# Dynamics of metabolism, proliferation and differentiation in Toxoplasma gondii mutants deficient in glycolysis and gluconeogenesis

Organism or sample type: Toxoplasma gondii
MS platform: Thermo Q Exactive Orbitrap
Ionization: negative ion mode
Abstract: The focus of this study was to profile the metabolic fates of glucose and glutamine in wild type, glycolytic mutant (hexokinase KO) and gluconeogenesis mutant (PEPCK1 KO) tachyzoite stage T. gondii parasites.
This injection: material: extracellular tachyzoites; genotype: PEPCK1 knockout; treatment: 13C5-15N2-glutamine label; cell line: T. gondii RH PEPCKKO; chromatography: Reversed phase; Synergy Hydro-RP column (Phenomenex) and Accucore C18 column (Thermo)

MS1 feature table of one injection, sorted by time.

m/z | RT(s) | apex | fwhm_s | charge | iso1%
173.045 | 979 | 7.9e4 | 4 | - | -
357.109 | 979 | 6.9e4 | 1 | - | -
923.608 | 979 | 6.4e4 | 2 | - | -
115.002 | 979 | 6.3e4 | 3 | - | -
797.514 | 979 | 6.2e4 | 3 | - | -
842.466 | 979 | 1.2e5 | 4 | - | -
615.370 | 979 | 1.0e5 | 3 | - | -
124.000 | 979 | 1.6e5 | 7 | - | -
324.172 | 979 | 1.5e5 | 10 | - | -
104.953 | 979 | 1.0e5 | 4 | - | -
153.018 | 979 | 9.4e4 | 9 | - | -
201.149 | 979 | 8.8e4 | 2 | - | -
139.943 | 979 | 8.6e4 | 3 | - | -
811.531 | 979 | 8.4e4 | 4 | - | -
177.055 | 979 | 8.1e4 | 2 | - | -
692.460 | 979 | 8.0e4 | 2 | - | -
170.089 | 979 | 7.6e4 | 4 | - | -
697.449 | 979 | 6.8e4 | 5 | - | -
487.368 | 979 | 6.6e4 | 3 | - | -
275.169 | 980 | 9.6e4 | 3 | - | -
830.458 | 980 | 7.6e4 | 2 | - | -
209.081 | 980 | 7.5e4 | 7 | - | -
621.304 | 980 | 6.2e4 | 2 | - | -
327.233 | 980 | 2.3e5 | 2 | 1 | 29
280.983 | 980 | 1.0e5 | 4 | - | -
456.334 | 980 | 9.4e4 | 4 | - | -
816.449 | 980 | 1.3e5 | 4 | - | -
409.227 | 980 | 1.1e5 | 3 | - | -
404.151 | 980 | 9.6e4 | 4 | - | -
381.153 | 980 | 8.3e4 | 6 | - | -
315.170 | 980 | 7.8e4 | 2 | - | -
327.254 | 980 | 7.4e4 | 6 | - | -
701.424 | 980 | 6.8e4 | 2 | - | -
521.329 | 980 | 7.7e4 | 2 | - | -
256.059 | 980 | 7.1e4 | 4 | - | -
746.506 | 980 | 6.4e4 | 3 | - | -
504.338 | 981 | 1.9e5 | 37 | - | -
180.988 | 981 | 1.2e5 | 8 | - | -
576.358 | 981 | 8.1e4 | 2 | - | -
249.149 | 981 | 6.9e4 | 3 | - | -
207.051 | 981 | 9.9e4 | 5 | - | -
191.007 | 981 | 8.9e4 | 5 | - | -
251.148 | 981 | 6.3e4 | 2 | - | -
216.853 | 981 | 6.1e4 | 2 | - | -
172.069 | 982 | 1.7e5 | 2 | - | -
241.144 | 982 | 9.6e4 | 3 | - | -
486.155 | 982 | 9.3e4 | 9 | - | -
863.565 | 982 | 8.7e4 | 8 | - | -
725.426 | 982 | 7.5e4 | 2 | - | -
667.419 | 982 | 7.4e4 | 2 | - | -
243.160 | 982 | 8.6e4 | 2 | - | -
463.354 | 982 | 8.6e4 | 2 | - | -
241.108 | 982 | 7.0e4 | 6 | - | -
139.003 | 982 | 7.7e4 | 6 | - | -
219.983 | 982 | 7.3e4 | 9 | - | -
775.485 | 983 | 9.3e4 | 5 | 1 | 34
419.171 | 983 | 7.5e4 | 6 | - | -
794.548 | 983 | 6.7e4 | 3 | - | -
566.329 | 983 | 6.5e4 | 3 | - | -
387.115 | 983 | 6.5e4 | 2 | - | -
144.065 | 983 | 8.2e4 | 4 | - | -
212.999 | 983 | 7.4e4 | 5 | - | -
221.082 | 984 | 6.6e4 | 3 | - | -
412.097 | 984 | 6.3e4 | 3 | - | -
646.331 | 984 | 6.9e4 | 4 | - | -
719.534 | 984 | 1.0e5 | 3 | - | -
745.503 | 985 | 1.4e5 | 10 | 1 | 52
128.034 | 985 | 9.8e4 | 2 | - | -
674.428 | 985 | 8.9e4 | 4 | - | -
695.354 | 985 | 7.0e4 | 8 | - | -
829.457 | 985 | 6.4e4 | 1 | - | -
921.607 | 985 | 1.4e5 | 7 | - | -
810.528 | 985 | 1.4e5 | 6 | - | -
809.506 | 985 | 1.3e5 | 6 | - | -
776.480 | 985 | 6.2e4 | 1 | - | -
505.103 | 985 | 8.6e4 | 3 | - | -
663.481 | 985 | 7.6e4 | 2 | - | -
447.257 | 985 | 7.4e4 | 3 | - | -
842.467 | 985 | 7.3e4 | 4 | - | -
667.419 | 986 | 7.5e4 | 2 | - | -
515.317 | 986 | 2.6e5 | 6 | 1 | 36
670.414 | 986 | 2.0e5 | 4 | - | -
165.018 | 986 | 1.7e5 | 2 | - | -
796.511 | 986 | 1.6e5 | 7 | - | -
828.453 | 986 | 1.6e5 | 5 | - | -
731.631 | 986 | 1.5e5 | 5 | 1 | 23
680.575 | 986 | 1.3e5 | 4 | - | -
745.395 | 986 | 1.2e5 | 8 | - | -
895.948 | 986 | 9.8e4 | 2 | - | -
994.938 | 986 | 9.7e4 | 3 | - | -
856.608 | 986 | 9.1e4 | 2 | - | -
818.593 | 986 | 9.1e4 | 2 | - | -
219.087 | 986 | 8.9e4 | 1 | - | -
172.957 | 986 | 8.5e4 | 5 | - | -
834.617 | 986 | 8.4e4 | 2 | - | -
229.071 | 986 | 8.3e4 | 3 | - | -
448.147 | 986 | 7.9e4 | 2 | - | -
697.449 | 986 | 7.8e4 | 7 | - | -
259.065 | 986 | 7.6e4 | 4 | - | -
377.086 | 986 | 7.1e4 | 3 | - | -
709.609 | 986 | 7.1e4 | 3 | - | -
137.046 | 986 | 7.0e4 | 2 | - | -
729.616 | 986 | 7.0e4 | 3 | - | -
181.939 | 986 | 6.8e4 | 6 | - | -
146.907 | 986 | 6.5e4 | 5 | - | -
785.515 | 986 | 1.4e5 | 4 | - | -
505.340 | 986 | 7.5e4 | 4 | - | -
737.344 | 986 | 7.4e4 | 2 | - | -
574.270 | 986 | 7.3e4 | 4 | - | -
801.502 | 986 | 6.9e4 | 3 | - | -
397.078 | 986 | 6.6e4 | 3 | - | -
269.139 | 986 | 6.2e4 | 3 | - | -
556.259 | 986 | 9.9e4 | 4 | - | -
353.164 | 986 | 7.3e4 | 3 | - | -
295.137 | 987 | 1.2e5 | 2 | - | -
374.132 | 987 | 1.1e5 | 4 | - | -
215.032 | 987 | 9.6e4 | 4 | - | -
545.971 | 987 | 7.3e4 | 3 | - | -
718.476 | 987 | 7.1e4 | 9 | - | -
430.974 | 987 | 7.0e4 | 3 | - | -
299.259 | 987 | 2.0e5 | 15 | - | -
213.076 | 987 | 1.0e5 | 3 | - | -
196.901 | 987 | 8.4e4 | 4 | - | -
257.176 | 987 | 1.7e5 | 10 | - | -
619.375 | 987 | 9.6e4 | 2 | - | -
705.383 | 987 | 9.6e4 | 3 | - | -
125.060 | 987 | 7.5e4 | 2 | - | -
829.455 | 987 | 7.1e4 | 2 | - | -
682.593 | 987 | 2.6e5 | 5 | - | -
495.310 | 987 | 2.5e5 | 8 | - | -
504.338 | 987 | 2.4e5 | 7 | - | -
696.448 | 987 | 1.7e5 | 7 | - | -
118.932 | 987 | 1.4e5 | 7 | - | -
544.351 | 987 | 1.4e5 | 6 | - | -
831.596 | 987 | 1.1e5 | 6 | - | -
337.184 | 987 | 9.4e4 | 5 | - | -
277.144 | 987 | 8.9e4 | 1 | - | -
649.406 | 987 | 8.3e4 | 2 | - | -
658.573 | 987 | 7.3e4 | 1 | - | -
644.396 | 987 | 7.0e4 | 3 | - | -
583.119 | 987 | 6.5e4 | 2 | - | -
732.545 | 988 | 1.4e5 | 2 | - | -
647.477 | 988 | 8.0e4 | 2 | - | -
521.328 | 988 | 6.0e4 | 9 | - | -
619.328 | 988 | 6.7e4 | 9 | - | -
152.977 | 988 | 9.8e4 | 3 | - | -
144.991 | 988 | 6.7e4 | 2 | - | -
341.196 | 988 | 6.1e4 | 4 | - | -
141.018 | 988 | 1.5e5 | 2 | - | -
225.149 | 988 | 7.9e4 | 2 | - | -
239.165 | 988 | 6.0e4 | 4 | - | -
727.366 | 989 | 9.5e4 | 2 | - | -
830.456 | 989 | 6.0e4 | 3 | - | -
255.233 | 989 | 1.4e5 | 6 | - | -
456.334 | 989 | 8.7e4 | 2 | - | -
839.487 | 989 | 7.9e4 | 3 | - | -
213.015 | 989 | 1.1e5 | 3 | - | -
226.801 | 989 | 7.3e4 | 2 | - | -
765.504 | 989 | 6.5e4 | 7 | - | -
624.349 | 989 | 6.1e4 | 4 | - | -
329.153 | 989 | 6.1e4 | 5 | - | -
666.417 | 990 | 1.5e5 | 8 | - | -
396.185 | 990 | 6.9e4 | 5 | - | -
847.646 | 990 | 1.1e5 | 2 | - | -
416.284 | 990 | 1.0e5 | 5 | - | -
312.254 | 990 | 9.6e4 | 3 | - | -
447.256 | 990 | 7.7e4 | 2 | - | -
641.386 | 990 | 7.7e4 | 2 | - | -
404.151 | 990 | 7.6e4 | 3 | - | -
378.192 | 990 | 6.8e4 | 6 | - | -
701.425 | 990 | 6.1e4 | 7 | - | -
695.393 | 990 | 6.1e4 | 2 | - | -
246.055 | 990 | 7.1e4 | 3 | - | -
321.174 | 990 | 6.6e4 | 3 | - | -
127.002 | 990 | 6.5e4 | 4 | - | -
152.034 | 990 | 6.2e4 | 3 | - | -
774.537 | 990 | 1.3e5 | 1 | - | -
822.578 | 990 | 1.1e5 | 3 | - | -
618.379 | 990 | 9.6e4 | 5 | - | -
863.566 | 990 | 9.3e4 | 5 | - | -
158.081 | 990 | 9.1e4 | 2 | - | -
225.113 | 990 | 9.1e4 | 1 | - | -
693.624 | 990 | 8.6e4 | 2 | - | -
691.396 | 990 | 7.4e4 | 2 | - | -
677.496 | 990 | 7.3e4 | 5 | - | -
215.165 | 990 | 6.9e4 | 3 | - | -
170.089 | 990 | 6.9e4 | 4 | - | -
624.954 | 990 | 6.7e4 | 7 | - | -
628.408 | 991 | 1.0e5 | 1 | - | -
381.152 | 991 | 7.6e4 | 6 | - | -
366.144 | 991 | 7.5e4 | 2 | - | -
129.018 | 991 | 3.5e5 | 7 | - | -
439.112 | 991 | 7.5e4 | 5 | - | -
645.964 | 991 | 6.5e4 | 4 | - | -
142.981 | 991 | 6.2e4 | 3 | - | -
823.523 | 991 | 6.5e4 | 3 | - | -
646.330 | 991 | 6.2e4 | 4 | - | -
146.907 | 991 | 6.0e4 | 3 | - | -
396.146 | 992 | 1.6e5 | 16 | - | -
259.065 | 992 | 8.4e4 | 3 | - | -
